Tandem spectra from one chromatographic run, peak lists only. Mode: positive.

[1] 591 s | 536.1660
73.0463 312
91.0568 123
149.0444 656
150.0446 125
151.0412 175
167.0550 239
168.0545 52
169.0521 87
221.0838 114
223.0629 50
223.0831 54
239.0948 71
241.0920 48
281.0512 424
282.0519 231
283.0490 502
299.0618 785
300.0617 357
301.0596 999
328.9625 47
343.0148 61
344.9762 73
345.9751 96
346.9739 187
359.0269 49
361.0257 111
417.0350 263
505.1062 73

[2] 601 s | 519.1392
73.0471 309
91.0578 132
149.0457 597
165.0345 52
167.0567 183
221.0849 81
223.0654 80
225.0457 64
239.0964 76
281.0536 552
283.0329 66
299.0644 999
344.9777 206
359.0285 91
414.9771 53
415.0402 131

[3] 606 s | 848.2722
91.0567 79
149.0441 97
167.0552 42
223.0632 125
225.0423 90
268.9776 114
281.0510 181
285.0095 363
297.0816 30
299.0616 357
341.0175 152
355.0692 999
359.0278 405
371.1004 301
373.0803 43
429.0885 251
445.1208 71

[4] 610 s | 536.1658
73.0464 300
91.0568 147
149.0443 604
150.0448 124
151.0414 169
167.0549 263
169.0523 71
221.0842 126
223.0631 90
223.0826 51
225.0615 53
239.0947 87
241.0926 55
281.0511 450
282.0518 234
282.2790 54
283.0488 600
299.0617 790
300.0621 351
301.0596 999
343.0153 65
344.9752 94
345.9756 66
346.9740 216
361.0258 150
416.0357 53
417.0350 321
505.1056 120

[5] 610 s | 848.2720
89.0595 33
91.0571 80
133.0858 31
149.0448 114
167.0555 42
223.0638 104
225.0428 91
268.9788 113
281.0518 168
285.0103 392
297.0824 43
299.0623 367
341.0182 162
355.0701 999
359.0287 422
371.1014 319
373.0798 48
415.0390 36
429.0899 248
445.1205 105

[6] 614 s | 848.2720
91.0571 80
149.0446 104
167.0550 35
221.0847 31
223.0634 123
225.0430 88
227.0218 33
268.9781 112
281.0515 142
285.0098 371
297.0820 42
299.0619 352
341.0179 155
355.0694 999
359.0280 414
371.1006 317
373.0801 40
429.0884 244
445.1196 102

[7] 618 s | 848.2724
91.0569 82
149.0443 108
167.0549 45
223.0634 117
225.0428 86
268.9781 114
281.0510 162
285.0096 365
297.0822 38
299.0616 366
324.9862 37
341.0174 174
355.0691 999
359.0276 420
371.1003 316
373.0804 39
415.0351 32
429.0880 259
445.1195 88

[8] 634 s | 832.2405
91.0569 65
149.0443 225
167.0549 99
221.0841 311
225.0425 158
227.0213 41
239.0943 257
268.9773 80
281.0510 239
285.0094 243
295.1047 39
299.0617 465
341.0185 90
344.9757 119
355.0692 999
359.0273 222
373.0816 43
400.9885 33
415.0368 155
418.9953 85
429.0880 136
503.1086 79

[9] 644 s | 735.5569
87.0451 121
89.0607 999
90.0642 207
91.0653 103
133.0878 487
134.0912 222
135.0926 85
177.1152 104
178.1185 49
548.3470 36
549.3469 117
550.3519 126

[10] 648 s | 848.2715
91.0571 75
149.0447 144
167.0553 50
223.0636 145
224.0645 46
225.0430 103
268.9785 142
269.9788 64
281.0516 205
282.0522 105
285.0100 440
286.0104 198
297.0829 43
299.0621 384
300.0630 197
324.9871 38
341.0180 177
342.0185 112
355.0698 999
356.0705 739
359.0283 422
360.0287 274
371.1009 297
372.1019 213
429.0890 224
430.0900 222
445.1204 69
446.1211 75

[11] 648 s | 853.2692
91.0569 163
149.0444 185
281.0514 137
283.0491 191
285.0102 248
286.0103 235
287.0076 402
288.0081 202
299.0626 230
300.0629 218
301.0604 312
302.0607 200
343.0158 160
355.0698 418
356.0704 553
357.0681 999
358.0684 748
359.0663 391
360.0276 199
361.0263 404
362.0270 293
363.0243 152
372.1023 183
373.0994 305
374.0991 227
431.0874 227
432.0873 262
433.0851 139

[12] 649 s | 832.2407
91.0569 88
149.0443 298
167.0553 88
221.0842 433
222.0852 149
225.0427 156
227.0217 66
239.0945 290
240.0952 110
268.9785 107
281.0510 286
282.0517 120
285.0097 283
286.0099 95
299.0619 549
300.0621 311
341.0167 72
344.9763 78
345.9751 67
355.0693 999
356.0701 797
359.0284 189
360.0277 133
415.0374 156
416.0379 129
419.9946 80
429.0876 104
430.0893 94

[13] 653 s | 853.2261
91.0567 146
149.0442 172
283.0490 160
285.0096 242
286.0099 233
287.0074 387
288.0079 168
299.0620 203
300.0626 222
301.0594 330
302.0598 145
343.0154 162
355.0693 383
356.0701 548
357.0677 945
358.0680 733
359.0664 324
360.0273 159
361.0259 380
362.0262 294
363.0237 142
372.1012 175
373.0987 293
374.0991 237
431.0872 218
432.0875 243
433.0854 158
853.2270 999

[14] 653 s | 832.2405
91.0568 89
149.0443 296
167.0551 111
221.0841 369
222.0847 126
225.0430 167
239.0944 303
240.0952 102
268.9785 86
281.0514 274
282.0525 130
285.0098 257
286.0103 111
299.0619 545
300.0629 290
344.9767 99
345.9767 70
355.0695 999
356.0703 801
359.0279 204
360.0282 160
415.0381 97
416.0376 126
418.9960 57
419.9956 66
429.0883 89
430.0894 107
504.1068 61

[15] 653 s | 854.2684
91.0567 191
149.0443 160
283.0484 211
285.0091 210
286.0094 231
287.0074 479
288.0073 243
289.0042 178
299.0622 170
300.0618 181
301.0591 388
302.0599 224
303.0572 158
355.0688 320
356.0699 378
357.0670 999
358.0673 720
359.0656 717
360.0669 175
361.0251 425
362.0259 279
363.0237 285
373.0986 313
374.0992 222
375.0950 211
431.0867 217
432.0860 197
433.0855 285

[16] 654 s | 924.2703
133.0857 71
149.0448 141
167.0554 59
221.0847 42
223.0638 138
225.0431 95
239.0950 31
268.9786 122
281.0520 200
285.0102 389
297.0842 37
299.0623 355
303.0196 32
324.9871 39
341.0183 172
343.0004 32
344.9762 34
355.0701 999
356.0731 32
357.0683 34
359.0287 491
371.1012 293
373.0812 37
415.0380 45
429.0899 315
445.1204 85

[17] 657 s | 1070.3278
149.0442 175
167.0549 60
221.0843 37
223.0632 96
225.0426 112
268.9777 157
269.9783 41
281.0509 199
282.0522 72
285.0095 476
286.0095 146
299.0616 415
300.0620 158
303.0206 40
324.9867 39
341.0173 187
342.0177 88
355.0692 999
356.0699 498
359.0278 488
360.0282 273
371.1004 239
372.1012 160
415.0364 38
429.0882 254
430.0893 177
445.1204 84
446.1194 52

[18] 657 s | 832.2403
91.0572 54
149.0446 196
167.0553 74
221.0842 256
225.0427 115
227.0216 36
239.0946 206
268.9781 58
281.0510 201
285.0095 193
299.0615 455
341.0171 64
344.9754 94
355.0687 999
359.0273 179
373.0790 36
400.9828 33
415.0355 132
418.9938 65
429.0874 98
503.1065 49

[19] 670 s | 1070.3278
149.0444 138
167.0550 44
221.0842 34
223.0633 103
225.0426 109
227.0218 32
268.9779 123
281.0508 179
285.0095 422
299.0614 354
303.0199 35
324.9856 44
341.0169 183
344.9753 40
355.0687 999
359.0272 486
371.0998 265
373.0788 43
415.0360 49
429.0876 288
445.1188 93

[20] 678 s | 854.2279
94.9504 95
94.9583 84
286.0076 33
287.0072 46
288.0067 44
301.0600 33
355.0707 49
356.0702 45
357.0678 127
358.0696 94
359.0677 116
361.0266 61
362.0270 32
363.0242 49
373.0980 43
375.0988 46
431.0839 36
433.0853 42
854.2265 999

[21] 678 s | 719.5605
87.0452 88
89.0608 999
90.0643 243
91.0653 93
133.0879 503
134.0912 203
135.0928 95
177.1147 85
178.1186 56
504.3170 40
505.3219 151
506.3231 150
719.5649 54

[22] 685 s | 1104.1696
149.0444 450
167.0550 139
221.0842 118
239.0948 92
299.0626 72
344.9759 128
359.0267 66
400.9843 155
418.9943 304
460.9512 371
475.0028 76
478.9627 81
534.9700 372
552.9797 50
594.9385 137
608.9902 76
654.9017 137
668.9542 249
714.8686 317
728.9230 80
742.9738 196
772.8575 104
788.8887 999
802.9399 381
806.8972 94
876.9582 464
891.0109 563
965.0285 260

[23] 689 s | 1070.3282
149.0448 166
167.0554 56
223.0638 102
225.0431 113
227.0223 39
268.9785 140
269.9787 44
281.0517 209
282.0524 64
285.0101 458
286.0106 135
299.0621 382
300.0629 140
324.9866 41
341.0181 186
342.0187 87
344.9760 45
355.0698 999
356.0704 501
359.0283 482
360.0286 218
371.1009 250
372.1018 137
415.0372 40
429.0889 259
430.0897 169
445.1202 76
446.1201 58

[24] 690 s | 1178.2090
149.0448 999
167.0554 316
221.0844 617
225.0432 200
239.0952 426
299.0621 227
344.9773 179
359.0287 163
418.9948 301
419.9943 224
420.9927 151
460.9533 309
462.9509 191
534.9709 322
535.9691 192
536.9688 215
596.9352 163
668.9521 190
669.9584 152
670.9561 357
744.9722 321
788.8928 287
789.8910 344
790.8890 883
804.9438 338
877.9544 218
878.9574 570
967.0300 499

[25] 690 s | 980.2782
149.0445 505
150.0447 90
167.0551 201
221.0845 539
222.0854 143
225.0429 366
227.0221 128
239.0948 412
240.0962 113
281.0514 479
282.0523 175
285.0102 213
286.0110 85
299.0619 999
300.0629 362
341.0173 227
342.0181 111
344.9761 174
355.0695 661
356.0702 362
359.0281 633
360.0285 335
415.0367 224
416.0376 144
429.0887 430
430.0895 332
503.1078 176
504.1080 144

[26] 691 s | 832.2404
91.0572 60
149.0447 213
167.0554 81
221.0845 320
225.0431 122
227.0221 37
239.0950 233
268.9784 56
281.0515 232
285.0099 205
295.1035 35
299.0620 458
341.0177 77
344.9761 96
355.0696 999
359.0281 180
373.0789 31
400.9861 33
415.0367 138
418.9950 64
429.0884 102
503.1062 61

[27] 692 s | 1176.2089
149.0448 916
167.0556 357
221.0849 556
225.0430 216
239.0955 498
299.0621 334
344.9758 154
359.0285 148
400.9857 232
415.0395 134
418.9957 525
460.9518 509
475.0037 170
478.9635 125
534.9719 616
594.9377 224
608.9893 229
654.9044 222
668.9567 568
714.8719 273
728.9199 139
742.9760 409
788.8897 999
802.9420 387
862.9087 178
876.9610 610
891.0164 159
965.0305 575

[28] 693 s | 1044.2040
149.0445 805
167.0550 312
221.0846 289
225.0427 158
239.0949 192
281.0509 134
299.0622 237
344.9766 211
355.0698 77
359.0283 145
400.9845 158
415.0368 75
418.9960 262
460.9523 388
475.0051 103
478.9641 89
534.9708 296
594.9373 277
608.9880 295
612.9457 121
654.9047 917
668.9567 363
672.9182 90
728.9221 419
742.9746 999
816.9921 239
831.0459 745
849.0549 349

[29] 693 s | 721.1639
347.2964 61
397.2203 34
397.2816 999

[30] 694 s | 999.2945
149.0447 327
221.0844 101
223.0630 143
225.0427 163
268.9783 168
281.0518 245
282.0525 100
285.0104 527
286.0111 191
287.0085 232
299.0625 546
300.0639 216
301.0606 214
341.0194 152
342.0180 108
343.0144 100
355.0700 999
356.0708 621
357.0683 602
359.0286 579
360.0289 335
361.0259 385
371.1017 280
372.1016 137
373.0974 180
429.0898 290
430.0894 182
431.0881 294

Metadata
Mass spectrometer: Orbitrap ID-X
Sample: run type: standard; method: Orbitrap ID-X LC-MS/MS
Title: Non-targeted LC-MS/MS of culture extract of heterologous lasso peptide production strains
